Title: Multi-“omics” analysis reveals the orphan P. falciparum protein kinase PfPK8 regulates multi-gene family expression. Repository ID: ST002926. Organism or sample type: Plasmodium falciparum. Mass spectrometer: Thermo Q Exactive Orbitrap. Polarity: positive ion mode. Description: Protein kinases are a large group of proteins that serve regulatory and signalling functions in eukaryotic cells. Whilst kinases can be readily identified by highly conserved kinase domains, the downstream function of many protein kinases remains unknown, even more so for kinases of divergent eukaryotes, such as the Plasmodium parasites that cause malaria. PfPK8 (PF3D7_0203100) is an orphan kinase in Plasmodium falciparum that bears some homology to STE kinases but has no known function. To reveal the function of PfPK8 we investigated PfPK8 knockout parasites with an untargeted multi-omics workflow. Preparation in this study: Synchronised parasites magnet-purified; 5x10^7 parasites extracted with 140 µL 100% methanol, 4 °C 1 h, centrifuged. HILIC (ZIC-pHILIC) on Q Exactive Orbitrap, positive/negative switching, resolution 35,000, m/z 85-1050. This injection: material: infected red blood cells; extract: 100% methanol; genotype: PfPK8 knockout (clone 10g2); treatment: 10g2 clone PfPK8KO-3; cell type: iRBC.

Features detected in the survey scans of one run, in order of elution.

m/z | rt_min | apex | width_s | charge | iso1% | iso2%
722.559 | 6.08 | 5.2e5 | 24 | - | - | -
87.287 | 6.08 | 4.1e5 | 14 | - | - | -
86.178 | 6.08 | 2.9e5 | 31 | - | - | -
200.201 | 6.08 | 1.5e5 | 9 | - | - | -
765.608 | 6.10 | 5.6e5 | 17 | - | - | -
844.737 | 6.10 | 4.9e5 | 12 | - | - | -
300.290 | 6.10 | 3.8e5 | 14 | - | - | -
734.638 | 6.10 | 3.1e5 | 15 | - | - | -
453.344 | 6.10 | 2.2e5 | 8 | - | - | -
358.367 | 6.10 | 1.9e5 | 7 | - | - | -
1129.315 | 6.13 | 8.2e5 | 49 | - | - | -
330.336 | 6.13 | 4.7e5 | 11 | - | - | -
234.134 | 6.13 | 1.5e5 | 10 | - | - | -
440.250 | 6.15 | 1.1e6 | 35 | 1 | 14 | -
87.846 | 6.15 | 6.0e5 | 10 | - | - | -
760.807 | 6.15 | 2.1e5 | 4 | - | - | -
925.804 | 6.16 | 3.7e5 | 17 | - | - | -
86.952 | 6.16 | 3.5e5 | 8 | - | - | -
101.071 | 6.16 | 1.8e5 | 17 | - | - | -
228.195 | 6.18 | 7.0e5 | 12 | - | - | -
907.259 | 6.18 | 4.8e5 | 10 | - | - | -
739.510 | 6.18 | 2.0e5 | 12 | - | - | -
248.149 | 6.18 | 1.8e5 | 19 | - | - | -
169.086 | 6.20 | 5.3e5 | 5 | - | - | -
810.527 | 6.20 | 2.5e5 | 7 | - | - | -
130.050 | 6.20 | 2.3e5 | 23 | - | - | -
185.128 | 6.20 | 1.7e5 | 14 | - | - | -
760.765 | 6.21 | 6.2e5 | 9 | - | - | -
87.176 | 6.21 | 5.2e5 | 11 | - | - | -
691.509 | 6.21 | 3.6e5 | 20 | - | - | -
837.546 | 6.21 | 2.3e5 | 6 | - | - | -
763.530 | 6.23 | 3.8e5 | 15 | - | - | -
177.091 | 6.23 | 1.6e5 | 9 | - | - | -
615.572 | 6.24 | 4.3e5 | 9 | - | - | -
649.632 | 6.24 | 3.9e5 | 14 | 1 | 50 | -
803.634 | 6.26 | 4.4e5 | 28 | - | - | -
793.558 | 6.27 | 3.7e5 | 26 | - | - | -
250.188 | 6.27 | 2.0e5 | 11 | - | - | -
648.628 | 6.29 | 7.7e5 | 19 | - | - | -
760.702 | 6.29 | 7.6e5 | 16 | - | - | -
